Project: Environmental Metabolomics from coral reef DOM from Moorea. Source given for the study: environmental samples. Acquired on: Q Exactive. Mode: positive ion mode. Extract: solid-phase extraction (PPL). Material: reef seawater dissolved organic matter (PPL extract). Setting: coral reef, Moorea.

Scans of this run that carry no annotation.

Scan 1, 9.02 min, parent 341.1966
97.0649 ... 36
115.0391 ... 13
149.0965 ... 3
167.1069 ... 7
175.0756 ... 4
189.0912 ... 3
193.0862 ... 13
207.1019 ... 13
235.0967 ... 12
253.1072 ... 7
263.1643 ... 100
281.1746 ... 2
291.1591 ... 42
295.1905 ... 3
309.1696 ... 21
323.1855 ... 15
341.1967 ... 29

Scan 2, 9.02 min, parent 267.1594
95.0856 ... 4
107.0858 ... 4
119.0855 ... 5
121.1014 ... 9
133.1013 ... 5
137.0600 ... 4
139.0757 ... 5
147.0805 ... 3
147.1172 ... 5
149.0963 ... 4
161.0966 ... 3
161.1329 ... 10
171.1171 ... 4
175.1120 ... 5
189.1277 ... 19
207.1017 ... 4
207.1383 ... 51
217.1226 ... 7
235.1333 ... 100
249.1492 ... 7
253.1433 ... 4
267.1594 ... 24

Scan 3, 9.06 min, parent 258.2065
81.0701 ... 10
83.0857 ... 7
93.0700 ... 4
95.0856 ... 8
97.0649 ... 3
97.1013 ... 6
107.0856 ... 8
109.1013 ... 2
111.0805 ... 3
121.1013 ... 6
124.1122 ... 2
131.0856 ... 3
135.1169 ... 2
163.1483 ... 23
173.1327 ... 9
180.1749 ... 25
181.1588 ... 11
191.1432 ... 2
198.1854 ... 4
208.1697 ... 8
226.1805 ... 100

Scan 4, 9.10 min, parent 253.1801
95.0856 ... 3
99.0442 ... 11
99.0805 ... 5
107.0855 ... 4
109.1013 ... 43
119.0856 ... 4
121.1011 ... 4
125.0961 ... 3
127.1119 ... 40
133.1012 ... 4
137.0598 ... 3
137.0964 ... 3
141.0546 ... 4
155.1069 ... 96
161.0965 ... 3
175.1121 ... 3
179.1071 ... 4
193.1226 ... 4
197.1175 ... 45
211.1492 ... 3
221.1176 ... 5
253.1819 ... 100

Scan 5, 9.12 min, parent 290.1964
83.0494 ... 3
109.1013 ... 8
111.0442 ... 22
111.0805 ... 4
115.0391 ... 3
121.1013 ... 4
131.0857 ... 2
135.1169 ... 7
145.1014 ... 5
147.1170 ... 4
149.0963 ... 3
153.1276 ... 19
163.1120 ... 32
173.0963 ... 7
181.1225 ... 41
191.1069 ... 53
209.1175 ... 28
227.1282 ... 100
241.1437 ... 48

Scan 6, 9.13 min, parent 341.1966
97.0650 ... 26
115.0392 ... 45
119.0853 ... 24
125.0959 ... 23
133.1013 ... 19
161.0964 ... 20
189.0912 ... 18
193.0860 ... 32
203.1067 ... 19
207.1020 ... 50
231.1018 ... 17
231.1381 ... 19
235.0966 ... 51
249.1133 ... 23
253.1058 ... 30
263.1646 ... 81
280.1379 ... 31
281.1380 ... 25
291.1597 ... 65
309.1346 ... 23
309.1696 ... 53
323.1867 ... 100

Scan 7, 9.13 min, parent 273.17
83.0493 ... 7
93.0702 ... 7
107.0856 ... 8
109.1013 ... 13
111.0442 ... 47
111.0806 ... 9
115.0390 ... 6
121.1014 ... 11
131.0856 ... 7
135.1170 ... 16
145.1014 ... 13
147.1171 ... 7
149.0965 ... 8
153.1276 ... 32
163.1120 ... 53
173.0963 ... 12
181.1225 ... 69
191.1069 ... 74
209.1174 ... 35
227.1280 ... 100
241.1435 ... 11
241.1807 ... 12

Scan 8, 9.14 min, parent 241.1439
81.0701 ... 16
83.0494 ... 16
93.0701 ... 16
95.0856 ... 21
107.0856 ... 15
109.1014 ... 29
111.0442 ... 47
111.0806 ... 14
121.1014 ... 24
131.0856 ... 9
135.1170 ... 38
145.1013 ... 16
149.0964 ... 14
153.1276 ... 39
163.1119 ... 57
173.0964 ... 12
181.1226 ... 67
191.1069 ... 55
191.1795 ... 13
209.1175 ... 30
227.1281 ... 45
241.1411 ... 100

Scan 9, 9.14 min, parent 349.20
93.0702 ... 23
107.0855 ... 25
119.0854 ... 25
121.1014 ... 27
133.1013 ... 23
157.1020 ... 27
159.1172 ... 24
171.1169 ... 23
211.1125 ... 24
215.1068 ... 23
229.1233 ... 30
243.1399 ... 26
257.1180 ... 26
271.1348 ... 27
271.1690 ... 33
289.1433 ... 34
289.1800 ... 22
299.1649 ... 25
317.1385 ... 31
317.1755 ... 42
331.1904 ... 36
349.2007 ... 100

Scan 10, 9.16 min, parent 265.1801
93.0702 ... 9
105.0700 ... 10
107.0857 ... 9
119.0857 ... 8
131.0858 ... 24
133.1016 ... 8
135.0807 ... 8
145.1015 ... 24
149.0963 ... 8
159.1172 ... 13
177.0913 ... 24
187.1122 ... 10
187.1484 ... 28
191.1070 ... 10
191.1432 ... 62
205.1227 ... 16
205.1593 ... 15
233.1198 ... 11
233.1539 ... 100
247.1326 ... 12
247.1697 ... 8
265.1808 ... 27

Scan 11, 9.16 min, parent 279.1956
105.0700 ... 9
119.0857 ... 12
121.1014 ... 9
131.0857 ... 13
145.1014 ... 29
149.0236 ... 15
159.0808 ... 11
159.1171 ... 32
163.1121 ... 10
173.1324 ... 13
187.1123 ... 9
191.1071 ... 20
201.1282 ... 14
201.1638 ... 22
205.1226 ... 17
205.1588 ... 20
219.1019 ... 11
219.1381 ... 16
247.1331 ... 18
247.1697 ... 100
261.1491 ... 13
279.1947 ... 37

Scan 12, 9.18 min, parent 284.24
105.0336 ... 10
163.0757 ... 18
217.1241 ... 1
284.2374 ... 100

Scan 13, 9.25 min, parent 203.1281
79.0546 ... 7
81.0702 ... 6
83.0858 ... 19
93.0699 ... 8
97.1013 ... 79
107.0856 ... 31
111.0806 ... 4
117.0699 ... 3
125.0963 ... 100
135.0806 ... 19
143.0858 ... 4
143.1069 ... 2
153.0912 ... 16
157.1022 ... 2
157.1225 ... 6
161.0962 ... 3
171.1021 ... 4
175.1116 ... 3
185.0967 ... 3
185.1173 ... 2
189.1121 ... 4
203.1278 ... 32

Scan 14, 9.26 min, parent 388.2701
87.0443 ... 5
89.0599 ... 100
91.0542 ... 4
93.0699 ... 8
119.0857 ... 4
121.0650 ... 87
133.0861 ... 80
147.0806 ... 23
149.0966 ... 5
159.1172 ... 5
165.0913 ... 54
177.1125 ... 11
177.1278 ... 39
185.0268 ... 4
191.1067 ... 4
209.1176 ... 18
221.1541 ... 54
227.1279 ... 9
265.1800 ... 13
271.1542 ... 6
315.1805 ... 66
371.2436 ... 87

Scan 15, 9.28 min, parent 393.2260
81.0702 ... 14
95.0858 ... 11
105.0702 ... 9
107.0856 ... 12
109.1015 ... 8
135.0806 ... 12
145.1016 ... 10
157.1019 ... 8
199.1128 ... 10
213.1286 ... 10
241.1219 ... 12
255.1390 ... 12
283.1335 ... 9
301.1439 ... 14
301.1792 ... 8
315.1603 ... 11
329.1393 ... 9
333.1707 ... 8
343.1546 ... 8
361.1650 ... 15
375.1798 ... 8
393.2261 ... 100

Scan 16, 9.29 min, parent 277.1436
105.0699 ... 32
107.0858 ... 34
119.0859 ... 33
123.0806 ... 66
133.1016 ... 33
143.0860 ... 34
149.0237 ... 100
157.1016 ... 50
159.1175 ... 39
161.0963 ... 45
171.1172 ... 45
175.1120 ... 38
189.1279 ... 47
199.1130 ... 42
203.1062 ... 54
217.0865 ... 36
217.1231 ... 86
245.1175 ... 84
245.1540 ... 38
259.1341 ... 49
259.1695 ... 52
277.1431 ... 82

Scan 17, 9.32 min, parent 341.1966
83.0494 ... 9
101.0598 ... 10
107.0493 ... 32
109.1012 ... 4
119.0705 ... 7
149.0600 ... 30
159.0810 ... 4
163.1120 ... 21
165.0913 ... 20
179.0346 ... 5
179.1067 ... 7
189.0913 ... 5
207.1018 ... 24
225.1122 ... 14
235.0968 ... 19
249.1110 ... 5
263.1644 ... 7
267.1229 ... 100
285.1332 ... 8
291.1598 ... 8
309.1716 ... 4
323.1862 ... 19

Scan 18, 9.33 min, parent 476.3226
87.0441 ... 15
89.0600 ... 99
93.0699 ... 14
95.0856 ... 14
107.0858 ... 19
109.0652 ... 15
121.0650 ... 58
121.1010 ... 13
133.0861 ... 100
135.0804 ... 15
147.0811 ... 24
149.0237 ... 43
149.0963 ... 16
165.0911 ... 36
177.1124 ... 25
177.1279 ... 52
221.1541 ... 71
235.0969 ... 25
265.1801 ... 24
441.1543 ... 21
447.3477 ... 21
459.2976 ... 43

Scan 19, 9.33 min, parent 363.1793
107.0858 ... 13
119.0857 ... 13
145.1012 ... 9
157.1015 ... 12
171.1173 ... 9
175.0741 ... 13
211.1121 ... 9
225.1280 ... 10
243.1381 ... 11
248.1020 ... 14
253.1229 ... 10
257.1550 ... 10
271.1334 ... 13
285.1489 ... 11
285.1848 ... 9
303.1592 ... 11
313.1804 ... 10
331.1534 ... 19
331.1913 ... 11
345.1693 ... 12
345.2069 ... 10
363.1786 ... 100

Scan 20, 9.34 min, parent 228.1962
81.0702 ... 39
83.0858 ... 37
93.0700 ... 12
95.0857 ... 100
97.0649 ... 9
97.1013 ... 30
105.0701 ... 7
107.0857 ... 8
109.1014 ... 70
111.0806 ... 12
119.0858 ... 19
123.1170 ... 8
133.1014 ... 24
135.1170 ... 7
137.0964 ... 9
147.1171 ... 13
149.1328 ... 8
151.1484 ... 12
175.1485 ... 83
193.1590 ... 36
211.1695 ... 13
228.1962 ... 20

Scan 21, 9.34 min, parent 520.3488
87.0445 ... 14
89.0599 ... 100
93.0700 ... 6
107.0861 ... 10
109.0652 ... 5
119.0861 ... 5
121.0650 ... 33
121.1017 ... 5
131.0712 ... 9
133.0861 ... 83
135.0811 ... 12
147.0805 ... 19
149.0964 ... 10
165.0914 ... 24
173.0967 ... 9
177.1130 ... 31
177.1285 ... 43
191.1072 ... 10
221.1541 ... 67
265.1802 ... 19
447.3479 ... 16
503.3250 ... 26

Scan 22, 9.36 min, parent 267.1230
85.0650 ... 3
87.0442 ... 32
105.0336 ... 100
145.0861 ... 72
163.0756 ... 83

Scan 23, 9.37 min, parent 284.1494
87.0443 ... 14
105.0337 ... 39
145.0862 ... 100
163.0757 ... 74
267.1227 ... 2

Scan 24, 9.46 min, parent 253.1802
95.0493 ... 14
95.0857 ... 4
105.0337 ... 6
107.0857 ... 5
109.1014 ... 4
113.0599 ... 5
119.0857 ... 3
121.1012 ... 3
133.1014 ... 5
137.0963 ... 3
147.1170 ... 4
161.0965 ... 4
163.0757 ... 5
175.1488 ... 3
179.1068 ... 9
193.1223 ... 3
197.1175 ... 100
203.1799 ... 4
221.1180 ... 3
221.1542 ... 4
235.1699 ... 4
253.1808 ... 35

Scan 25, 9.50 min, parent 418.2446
83.0494 ... 4
101.0599 ... 20
111.0442 ... 48
129.0547 ... 59
147.0654 ... 25
183.1018 ... 26
201.1123 ... 100
255.1593 ... 6
311.1484 ... 3
329.1597 ... 12
401.2178 ... 31

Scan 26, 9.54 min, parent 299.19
81.0701 ... 4
91.0542 ... 3
93.0701 ... 3
95.0854 ... 4
107.0861 ... 4
109.1015 ... 4
119.0857 ... 3
121.1013 ... 3
133.1014 ... 3
137.0599 ... 9
147.1170 ... 4
165.0913 ... 10
165.1276 ... 3
171.1168 ... 5
189.1277 ... 5
193.0860 ... 3
207.1381 ... 27
217.1226 ... 4
235.1328 ... 3
239.1082 ... 3
249.1487 ... 100
281.1752 ... 35

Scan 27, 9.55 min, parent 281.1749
95.0856 ... 11
101.0598 ... 15
105.0337 ... 32
107.0858 ... 11
119.0858 ... 13
121.1012 ... 11
133.1012 ... 13
147.1172 ... 12
161.0962 ... 18
161.1332 ... 14
163.0756 ... 34
165.0918 ... 14
188.1373 ... 12
189.1269 ... 14
203.1434 ... 15
207.1375 ... 25
221.1165 ... 16
221.1532 ... 24
231.1384 ... 15
249.1487 ... 100
263.1647 ... 11
281.1758 ... 27

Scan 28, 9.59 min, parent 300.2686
105.0336 ... 13
163.0756 ... 37
300.2684 ... 100

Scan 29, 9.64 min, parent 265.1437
115.0755 ... 3
121.0286 ... 9
143.0706 ... 3
149.0600 ... 86
205.1227 ... 91
233.1177 ... 100

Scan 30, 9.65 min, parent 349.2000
93.0700 ... 9
95.0856 ... 10
105.0700 ... 9
107.0856 ... 13
117.0548 ... 12
119.0859 ... 11
121.1012 ... 9
133.1015 ... 11
145.1013 ... 10
173.0964 ... 9
183.1177 ... 9
187.1123 ... 8
243.1382 ... 9
257.1174 ... 10
257.1531 ... 12
271.1698 ... 12
289.1795 ... 11
299.1636 ... 11
317.1372 ... 9
317.1747 ... 17
331.1887 ... 10
349.1980 ... 100

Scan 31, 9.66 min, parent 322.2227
81.0701 ... 5
93.0700 ... 3
97.0649 ... 3
97.1013 ... 2
103.0391 ... 7
111.1170 ... 3
117.0548 ... 100
121.1013 ... 7
135.0653 ... 15
139.1119 ... 33
171.1382 ... 14
183.1381 ... 3

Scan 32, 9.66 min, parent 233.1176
105.0698 ... 5
107.0853 ... 5
119.0856 ... 5
121.0286 ... 18
131.0857 ... 8
133.1010 ... 5
135.0804 ... 4
145.1014 ... 11
149.0601 ... 100
159.0810 ... 6
159.1175 ... 12
173.0964 ... 18
173.1331 ... 11
175.1124 ... 6
177.0904 ... 4
187.1120 ... 9
187.1479 ... 4
201.0909 ... 7
205.1228 ... 79
215.1068 ... 5
215.1443 ... 7
233.1174 ... 40

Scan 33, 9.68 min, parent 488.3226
87.0442 ... 6
89.0602 ... 4
93.0701 ... 4
105.0703 ... 5
117.0548 ... 100
119.0858 ... 4
121.0648 ... 11
133.0651 ... 14
133.1016 ... 4
135.0806 ... 10
147.0809 ... 10
149.0968 ... 6
159.0811 ... 4
161.0816 ... 10
161.0966 ... 4
165.0914 ... 5
173.0969 ... 4
175.1122 ... 10
219.1386 ... 7
231.1752 ... 11
275.2009 ... 11
453.2852 ... 7

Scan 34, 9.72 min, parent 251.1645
139.0392 ... 14
173.1326 ... 2
177.0912 ... 2
191.1432 ... 2
195.1020 ... 79
209.1169 ... 2
219.1385 ... 2
233.1546 ... 2
251.1650 ... 100

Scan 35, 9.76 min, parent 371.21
81.0702 ... 11
93.0703 ... 8
95.0856 ... 9
105.0700 ... 8
107.0856 ... 10
109.1016 ... 13
117.0549 ... 12
119.0857 ... 11
121.1014 ... 11
123.0807 ... 11
133.1018 ... 9
135.0809 ... 8
137.0963 ... 10
142.1317 ... 9
145.1016 ... 10
157.1014 ... 8
160.1423 ... 12
173.0958 ... 9
209.1332 ... 8
311.1647 ... 9
339.1927 ... 10
371.2050 ... 100

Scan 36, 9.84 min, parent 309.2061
83.0857 ... 15
87.0442 ... 10
115.0390 ... 100
119.0856 ... 11
123.0441 ... 11
133.1012 ... 29
137.0598 ... 35
147.1169 ... 14
151.1119 ... 15
153.0547 ... 16
161.0963 ... 9
165.0548 ... 43
175.1119 ... 24
179.1067 ... 31
193.1224 ... 93
197.0809 ... 17
221.1175 ... 57
225.1487 ... 12
249.1850 ... 24
253.1435 ... 27
277.1797 ... 12
281.2110 ... 55

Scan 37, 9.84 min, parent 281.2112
83.0857 ... 6
85.0286 ... 3
87.0442 ... 14
95.0857 ... 4
109.1013 ... 3
115.0391 ... 100
119.0857 ... 13
123.1169 ... 4
133.1013 ... 19
137.0963 ... 9
147.1170 ... 9
151.1120 ... 16
161.0964 ... 7
175.1120 ... 6
179.1069 ... 21
193.1226 ... 30
207.1383 ... 6
211.1332 ... 6
221.1901 ... 6
225.1487 ... 6
249.1854 ... 4
281.2120 ... 40

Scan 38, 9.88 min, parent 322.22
171.1382 ... 100
262.2361 ... 3
290.2309 ... 13

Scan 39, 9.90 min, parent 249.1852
81.0701 ... 6
95.0856 ... 7
105.0701 ... 7
107.0858 ... 9
119.0858 ... 7
121.1012 ... 8
133.1014 ... 12
147.1171 ... 11
161.1329 ... 9
163.1485 ... 12
165.1278 ... 7
171.1171 ... 11
173.1329 ... 11
175.1120 ... 14
189.1278 ... 9
189.1640 ... 11
203.1799 ... 14
207.1748 ... 9
213.1642 ... 32
217.1229 ... 11
231.1748 ... 20
249.1851 ... 100

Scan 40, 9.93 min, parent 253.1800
95.0493 ... 2
95.0857 ... 4
97.0285 ... 7
99.0442 ... 3
105.0700 ... 3
119.0858 ... 4
123.0442 ... 8
133.1015 ... 3
137.0965 ... 3
141.0548 ... 40
151.1119 ... 3
161.0963 ... 3
161.1325 ... 3
175.1485 ... 7
179.0860 ... 3
179.1069 ... 17
179.1430 ... 4
193.1595 ... 3
197.1175 ... 100
203.1435 ... 3
221.1540 ... 9
253.1803 ... 22

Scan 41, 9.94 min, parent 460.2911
87.0443 ... 5
89.0599 ... 3
117.0548 ... 100
121.0649 ... 14
131.0704 ... 3
133.0861 ... 3
135.0806 ... 2
147.0806 ... 8
161.0812 ... 10
165.0913 ... 10
177.1276 ... 13
209.1175 ... 3
221.1540 ... 22
265.1800 ... 5
460.2917 ... 10

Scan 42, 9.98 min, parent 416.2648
87.0443 ... 4
93.0699 ... 2
117.0548 ... 100
121.0650 ... 15
135.0807 ... 3
147.0807 ... 6
161.0812 ... 9
165.0914 ... 9
177.1277 ... 11
197.1174 ... 4
209.1178 ... 4
221.1540 ... 14
265.1804 ... 5
343.1758 ... 5
361.1860 ... 2
416.2638 ... 6

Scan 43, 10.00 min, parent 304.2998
91.0544 ... 34
165.1279 ... 1
212.2376 ... 21
304.2998 ... 100

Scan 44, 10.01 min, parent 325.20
93.0701 ... 16
95.0856 ... 17
107.0856 ... 24
109.1012 ... 14
119.0855 ... 14
121.1014 ... 16
133.1013 ... 17
149.0965 ... 46
159.1173 ... 18
163.1127 ... 13
187.1489 ... 14
191.1068 ... 33
201.1640 ... 28
215.1432 ... 19
229.1592 ... 61
233.1541 ... 20
247.1695 ... 35
257.1540 ... 29
261.1491 ... 13
275.1646 ... 82
279.1957 ... 100
293.1756 ... 29

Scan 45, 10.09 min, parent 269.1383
109.1014 ... 2
111.0442 ... 10
115.0391 ... 5
125.0234 ... 7
125.0598 ... 2
153.0548 ... 13
153.0910 ... 3
157.0498 ... 5
163.1119 ... 3
181.0501 ... 5
181.0862 ... 16
181.1220 ... 5
191.1069 ... 8
209.1175 ... 100
213.1124 ... 22
219.1021 ... 3
237.1124 ... 44
251.1273 ... 2
269.1388 ... 3

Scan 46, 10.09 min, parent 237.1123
83.0494 ... 5
107.0857 ... 2
111.0442 ... 18
121.1012 ... 3
125.0600 ... 6
135.0442 ... 3
145.1014 ... 2
149.0962 ... 2
153.0549 ... 19
163.0393 ... 3
163.1121 ... 5
181.0499 ... 8
181.1225 ... 10
191.1069 ... 17
195.1014 ... 2
201.1638 ... 3
209.1176 ... 100
219.1018 ... 4
237.1117 ... 14

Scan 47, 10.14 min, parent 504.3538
87.0443 ... 100
89.0599 ... 12
121.0650 ... 31
131.0705 ... 15
133.0862 ... 7
135.0805 ... 8
145.0651 ... 5
147.0807 ... 11
161.0963 ... 6
163.0755 ... 9
165.0913 ... 22
207.1019 ... 8
209.1172 ... 8
233.1903 ... 16
247.2059 ... 10
251.1277 ... 9
271.1541 ... 9
275.2007 ... 9
277.2162 ... 23
319.2272 ... 9
363.2543 ... 7
486.3435 ... 6

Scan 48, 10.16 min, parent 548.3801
87.0443 ... 100
89.0599 ... 10
93.0701 ... 4
121.0651 ... 26
131.0706 ... 12
133.0862 ... 9
135.0808 ... 4
147.0806 ... 10
163.0759 ... 4
165.0913 ... 16
175.0972 ... 5
207.1019 ... 5
209.1176 ... 7
219.1230 ... 5
233.1906 ... 17
247.2072 ... 3
277.2165 ... 23
315.1806 ... 4
319.2280 ... 7
321.2430 ... 4
530.3703 ... 5
548.3774 ... 3

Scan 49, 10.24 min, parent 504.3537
87.0443 ... 100
89.0599 ... 9
121.0650 ... 30
131.0704 ... 14
133.0860 ... 7
135.0806 ... 8
147.0807 ... 10
161.0963 ... 7
163.0755 ... 8
165.0913 ... 23
207.1014 ... 6
209.1173 ... 8
233.1904 ... 17
247.2064 ... 9
251.1280 ... 9
271.1539 ... 11
275.2011 ... 8
277.2163 ... 23
319.2271 ... 8
363.2531 ... 7
440.1558 ... 12
486.3447 ... 6

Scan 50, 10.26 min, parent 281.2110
83.0858 ... 4
87.0442 ... 13
95.0856 ... 4
109.1013 ... 4
115.0391 ... 100
119.0857 ... 12
123.1169 ... 3
133.1013 ... 19
137.0963 ... 9
147.1170 ... 8
151.1120 ... 16
161.0964 ... 6
175.1120 ... 5
179.1069 ... 21
193.1226 ... 29
207.1383 ... 5
207.1744 ... 4
211.1332 ... 7
221.1903 ... 6
225.1488 ... 6
249.1850 ... 3
281.2092 ... 13

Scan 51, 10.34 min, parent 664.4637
87.0443 ... 23
89.0599 ... 100
121.0650 ... 21
131.0705 ... 9
133.0862 ... 74
135.0806 ... 3
147.0807 ... 16
149.0965 ... 6
163.1121 ... 3
165.0914 ... 14
175.0968 ... 4
177.1126 ... 19
191.1071 ... 4
209.1175 ... 4
221.1387 ... 4
233.1904 ... 32
259.2054 ... 4
277.2164 ... 44
321.2432 ... 8
535.3132 ... 4
647.4383 ... 12
664.4634 ... 10

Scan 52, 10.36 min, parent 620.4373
87.0443 ... 19
89.0599 ... 100
121.0649 ... 26
131.0705 ... 9
133.0861 ... 76
135.0806 ... 4
147.0806 ... 15
149.0965 ... 5
163.1124 ... 3
165.0913 ... 16
175.0968 ... 4
177.1127 ... 24
191.1069 ... 5
209.1175 ... 7
221.1385 ... 5
233.1903 ... 34
259.2062 ... 4
277.2162 ... 50
321.2426 ... 11
491.2855 ... 8
603.4109 ... 19
620.4385 ... 9

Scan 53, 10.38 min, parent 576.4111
87.0442 ... 16
89.0599 ... 100
93.0699 ... 3
121.0649 ... 33
131.0706 ... 6
133.0861 ... 75
147.0806 ... 16
149.0963 ... 5
165.0913 ... 24
177.1126 ... 21
191.1071 ... 4
209.1174 ... 9
221.1389 ... 5
233.1903 ... 34
235.1333 ... 4
259.2056 ... 4
277.2162 ... 50
321.2427 ... 10
359.2075 ... 4
447.2599 ... 15
559.3850 ... 23
576.4117 ... 7

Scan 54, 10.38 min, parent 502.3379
87.0442 ... 52
89.0599 ... 41
103.0391 ... 100
121.0649 ... 45
131.0705 ... 43
133.0861 ... 34
135.0806 ... 23
147.0656 ... 11
147.0807 ... 13
149.0963 ... 9
165.0912 ... 44
175.0968 ... 11
179.1069 ... 17
209.1174 ... 16
221.1178 ... 14
233.1905 ... 21
241.1438 ... 34
277.2163 ... 33
309.1699 ... 7
359.2071 ... 23
373.1863 ... 44
471.3327 ... 13

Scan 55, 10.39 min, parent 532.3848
87.0443 ... 11
89.0599 ... 100
93.0700 ... 5
121.0649 ... 42
131.0705 ... 3
133.0861 ... 72
147.0806 ... 15
149.0965 ... 4
163.1120 ... 3
165.0913 ... 32
177.1126 ... 19
191.1070 ... 4
209.1175 ... 15
221.1386 ... 4
233.1903 ... 31
277.2163 ... 43
315.1804 ... 4
321.2425 ... 11
359.2063 ... 3
403.2332 ... 32
515.3583 ... 31
532.3846 ... 7

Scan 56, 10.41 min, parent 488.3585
87.0442 ... 7
89.0599 ... 100
93.0700 ... 7
121.0649 ... 63
133.0861 ... 69
135.0804 ... 3
147.0807 ... 15
149.0966 ... 4
163.1122 ... 3
165.0913 ... 49
177.1126 ... 20
191.1067 ... 3
209.1176 ... 19
233.1904 ... 27
253.1436 ... 3
271.1538 ... 7
277.2163 ... 43
315.1809 ... 5
321.2424 ... 6
359.2070 ... 75
471.3324 ... 42
488.3577 ... 3

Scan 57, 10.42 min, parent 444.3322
87.0443 ... 3
89.0599 ... 67
93.0701 ... 6
121.0650 ... 64
133.0861 ... 52
147.0806 ... 9
165.0913 ... 44
177.1126 ... 9
209.1176 ... 19
227.1282 ... 5
233.1904 ... 18
271.1542 ... 3
277.2163 ... 18
315.1805 ... 100
321.2420 ... 2
427.3059 ... 29

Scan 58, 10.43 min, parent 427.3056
87.0444 ... 5
89.0599 ... 100
91.0542 ... 3
93.0700 ... 12
119.0493 ... 3
119.0857 ... 4
121.0650 ... 100
133.0861 ... 62
135.0805 ... 5
147.0807 ... 15
149.0965 ... 3
159.1172 ... 2
163.1120 ... 2
165.0913 ... 62
177.1129 ... 10
209.1175 ... 24
227.1275 ... 6
233.1903 ... 23
271.1537 ... 5
277.2163 ... 21
315.1805 ... 60
427.3082 ... 4

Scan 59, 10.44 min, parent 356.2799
89.0599 ... 22
93.0700 ... 6
121.0649 ... 57
133.0861 ... 16
139.0756 ... 6
147.0806 ... 3
165.0913 ... 47
183.1020 ... 2
209.1176 ... 3
227.1282 ... 100

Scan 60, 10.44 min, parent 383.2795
87.0442 ... 3
89.0599 ... 68
91.0542 ... 3
93.0700 ... 14
95.0494 ... 2
119.0492 ... 3
119.0858 ... 2
121.0650 ... 100
133.0861 ... 28
147.0807 ... 9
149.0966 ... 2
165.0913 ... 58
177.1129 ... 7
183.1019 ... 5
209.1175 ... 14
227.1271 ... 3
233.1903 ... 8
271.1543 ... 85
277.2162 ... 8
